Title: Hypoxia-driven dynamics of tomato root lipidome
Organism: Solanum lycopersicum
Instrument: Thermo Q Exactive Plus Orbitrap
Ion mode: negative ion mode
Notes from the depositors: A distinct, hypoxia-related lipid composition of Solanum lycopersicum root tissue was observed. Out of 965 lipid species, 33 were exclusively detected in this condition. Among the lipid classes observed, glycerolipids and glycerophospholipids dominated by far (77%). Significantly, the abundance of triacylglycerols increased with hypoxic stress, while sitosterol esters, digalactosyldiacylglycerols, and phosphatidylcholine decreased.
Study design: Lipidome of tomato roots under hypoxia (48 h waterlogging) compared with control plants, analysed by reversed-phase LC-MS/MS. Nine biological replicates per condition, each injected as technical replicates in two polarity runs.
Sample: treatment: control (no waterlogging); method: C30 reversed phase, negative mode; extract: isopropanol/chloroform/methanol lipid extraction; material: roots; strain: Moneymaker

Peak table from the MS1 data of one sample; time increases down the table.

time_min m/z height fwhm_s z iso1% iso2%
18.16 136.890 3.6e5 13 - - -
18.16 341.857 3.3e5 14 - - -
18.16 248.960 2.5e5 8 - - -
18.16 928.635 2.0e5 11 1 59 14
18.16 261.914 1.7e5 77 - - -
18.16 681.512 1.5e5 10 1 39 -
18.16 135.894 1.4e5 14 - - -
18.16 340.860 1.2e5 31 - - -
18.16 343.852 1.2e5 13 - - -
18.16 828.576 8.3e4 14 - - -
18.16 170.832 8.2e4 10 - - -
18.16 280.898 7.1e4 10 - - -
18.16 294.950 6.3e4 42 - - -
18.16 150.888 6.1e4 11 - - -
18.16 637.506 6.0e4 8 - - -
18.16 137.891 5.9e4 14 - - -
18.16 329.902 5.9e4 74 - - -
18.16 769.380 5.5e4 6 - - -
18.16 116.923 5.0e4 40 - - -
18.19 937.534 4.5e5 6 1 69 34
18.19 974.624 3.0e5 11 1 74 21
18.19 158.981 7.6e4 26 - - -
18.19 260.916 7.3e4 31 - - -
18.19 193.931 6.4e4 6 - - -
18.22 138.018 2.5e5 45 - - -
18.22 814.640 1.2e5 16 1 39 -
18.22 850.618 7.2e4 14 1 64 -
18.22 439.416 5.8e4 18 - - -
18.22 877.638 5.3e4 8 - - -
18.24 407.169 9.6e4 105 - - -
18.24 103.631 5.6e4 10 - - -
18.27 922.640 6.5e4 14 1 48 -
18.27 103.743 5.6e4 5 - - -
18.30 840.576 5.0e5 18 1 56 -
18.30 146.922 2.6e5 14 - - -
18.33 103.632 1.2e5 8 - - -
18.41 113.023 2.7e5 24 - - -
18.41 870.623 8.5e4 11 1 61 -
18.43 156.894 1.6e5 291 - - -
18.43 158.892 9.6e4 14 - - -
18.43 178.977 6.2e4 48 - - -
18.43 755.568 5.2e4 8 - - -
18.46 958.691 9.6e4 10 1 62 -
18.46 158.981 8.2e4 19 - - -
18.46 204.882 7.3e4 18 - - -
18.49 160.892 1.8e5 238 - - -
18.49 312.769 5.5e4 29 - - -
18.51 159.893 1.7e5 31 - - -
18.51 461.400 1.4e5 10 1 36 -
18.51 164.894 1.2e5 21 - - -
18.51 206.883 9.4e4 19 - - -
18.51 115.960 8.6e4 18 - - -
18.51 116.924 6.6e4 14 - - -
18.51 116.968 5.5e4 18 - - -
18.51 144.928 5.2e4 27 - - -
18.54 828.577 3.0e5 13 1 62 16
18.54 842.591 2.9e5 10 1 46 14
18.54 322.798 1.0e5 40 - - -
18.54 744.555 1.0e5 11 1 51 -
18.54 158.892 9.5e4 6 - - -
18.54 112.998 9.0e4 24 - - -
18.54 115.880 6.2e4 23 - - -
18.57 112.980 2.1e5 35 - - -
18.57 112.946 2.1e5 8 - - -
18.57 551.199 2.1e5 23 - - -
18.57 161.893 1.1e5 277 - - -
18.57 203.883 6.9e4 18 - - -
18.57 410.843 6.5e4 31 - - -
18.57 116.887 5.6e4 14 - - -
18.59 782.571 8.9e4 8 - - -
18.59 200.884 5.8e4 19 - - -
18.65 248.960 1.5e5 42 - - -
18.65 139.907 5.1e4 27 - - -
18.67 146.922 2.8e5 16 - - -
18.67 709.562 8.1e4 10 1 51 -
18.67 314.861 6.2e4 24 - - -
18.67 871.631 5.6e4 10 1 56 -
18.70 755.569 5.4e4 10 - - -
18.70 676.556 5.2e4 8 - - -
18.73 112.980 2.2e5 53 - - -
18.73 744.544 5.5e4 6 - - -
18.78 844.652 2.5e5 11 1 53 14
18.78 996.706 7.7e4 11 1 49 -
18.78 846.623 6.8e4 13 1 55 -
18.81 609.558 3.1e5 10 1 43 -
18.81 677.545 1.8e5 8 1 43 -
18.81 723.535 1.6e5 10 1 53 -
18.81 927.719 1.1e5 8 1 52 -
18.83 131.034 2.1e5 295 - - -
18.83 112.945 1.8e5 27 - - -
18.83 115.915 1.0e5 45 - - -
18.83 115.879 9.4e4 19 - - -
18.83 101.940 9.2e4 244 - - -
18.83 112.998 8.8e4 26 - - -
18.83 204.882 5.8e4 13 - - -
18.86 145.926 1.1e5 18 - - -
18.89 765.529 3.9e5 10 1 61 14
18.89 811.519 8.8e4 8 1 69 -
18.89 144.916 5.8e4 40 - - -
18.92 874.663 3.8e5 16 1 54 14
18.92 251.885 9.0e4 50 - - -
18.94 158.892 7.1e4 19 - - -
18.94 319.873 5.3e4 18 - - -
18.97 782.571 3.1e5 10 1 41 -
18.97 170.832 5.1e4 32 - - -
19.00 146.922 2.3e5 23 - - -
19.00 695.528 5.5e4 6 - - -
19.00 763.516 5.5e4 10 - - -
19.05 159.041 6.4e4 11 - - -
19.05 158.911 5.4e4 24 - - -
19.08 728.523 1.5e5 10 1 44 -
19.10 796.586 1.9e5 10 1 55 22
19.10 115.915 9.9e4 16 - - -
19.10 112.998 9.7e4 13 - - -
19.10 158.968 9.6e4 93 - - -
19.10 956.613 9.4e4 10 1 93 38
19.13 113.023 3.1e5 11 - - -
19.13 146.922 2.5e5 16 - - -
19.13 158.969 8.9e4 27 - - -
19.13 910.624 8.3e4 10 1 55 -
19.13 529.462 5.4e4 16 - - -
19.16 158.892 7.6e4 14 - - -
19.24 919.500 5.7e4 8 1 69 -
19.24 223.028 5.2e4 11 - - -
19.26 668.584 1.6e5 10 1 37 -
19.26 313.079 1.1e5 10 - - -
19.26 239.060 1.1e5 11 - - -
19.26 165.040 1.0e5 11 - - -
19.26 782.562 8.4e4 10 1 52 -
19.26 736.571 8.3e4 11 1 53 -
19.29 115.916 9.3e4 11 - - -
19.32 113.023 2.7e5 13 - - -
19.32 159.039 8.2e4 27 - - -
19.32 116.969 5.7e4 56 - - -
19.37 160.934 1.2e5 76 - - -
19.37 115.916 9.1e4 6 - - -
19.37 158.892 8.3e4 21 - - -
19.40 210.916 1.2e5 125 - - -
19.40 115.915 9.9e4 24 - - -
19.40 144.928 6.2e4 80 - - -
19.42 130.928 2.6e5 68 - - -
19.42 117.924 1.5e5 114 - - -
19.42 196.854 5.5e4 71 - - -
19.45 101.932 5.0e5 191 - - -
19.45 854.592 2.7e5 13 1 47 -
19.45 874.663 2.4e5 14 1 50 -
19.45 868.608 1.3e5 10 1 64 19
19.45 872.638 7.8e4 11 1 51 -
19.45 119.923 7.5e4 72 - - -
19.45 257.908 6.9e4 127 - - -
19.45 822.602 6.6e4 8 1 54 -
19.48 115.878 9.8e4 24 - - -
19.48 116.924 7.7e4 34 - - -
19.50 127.039 1.4e5 101 - - -
19.50 159.982 5.1e4 198 - - -
19.56 884.639 3.1e5 11 1 66 18
19.56 112.980 2.3e5 50 - - -
19.56 115.915 1.1e5 21 - - -
19.59 812.572 5.0e5 11 1 56 18
19.59 652.587 7.2e4 11 - - -
19.59 688.565 5.1e4 8 - - -
19.67 856.607 1.2e5 10 1 30 -
19.67 217.853 6.4e4 47 - - -
19.69 113.023 2.7e5 16 - - -
19.69 158.892 9.1e4 22 - - -
19.69 159.040 8.3e4 16 - - -
19.72 216.853 2.1e5 121 - - -
19.72 115.960 9.4e4 66 - - -
19.72 180.883 5.9e4 74 - - -
19.75 138.018 2.6e5 39 - - -
19.75 158.968 1.1e5 34 - - -
19.75 112.998 9.4e4 19 - - -
19.77 146.922 2.5e5 35 - - -
19.77 112.981 2.5e5 51 - - -
19.80 112.945 2.2e5 31 - - -
19.83 872.639 3.8e5 10 1 55 19
19.85 856.652 1.5e5 11 1 51 -
19.88 115.916 9.1e4 34 - - -
19.88 134.926 7.1e4 153 - - -
19.88 119.933 5.3e4 19 - - -
19.91 100.925 3.7e5 100 - - -
19.91 914.612 6.8e4 10 1 34 -
19.91 193.027 5.7e4 72 - - -
19.93 826.597 1.6e5 10 1 54 -
19.99 158.968 9.0e4 26 - - -
19.99 288.865 5.3e4 67 - - -
20.01 784.586 4.3e5 10 1 44 12
20.01 112.980 2.2e5 50 - - -
20.01 314.766 5.3e4 22 - - -
20.04 998.721 1.5e5 13 1 64 -
20.04 303.899 1.1e5 69 - - -
20.04 840.613 6.3e4 10 1 74 -
20.07 160.990 1.1e5 82 - - -
20.07 888.678 5.2e4 6 - - -
20.09 723.578 1.2e5 8 1 37 -
20.09 112.998 9.2e4 16 - - -
20.09 769.584 7.0e4 6 - - -
20.17 146.922 2.5e5 27 - - -
20.17 284.867 5.2e4 43 - - -
20.17 945.516 5.1e4 6 - - -
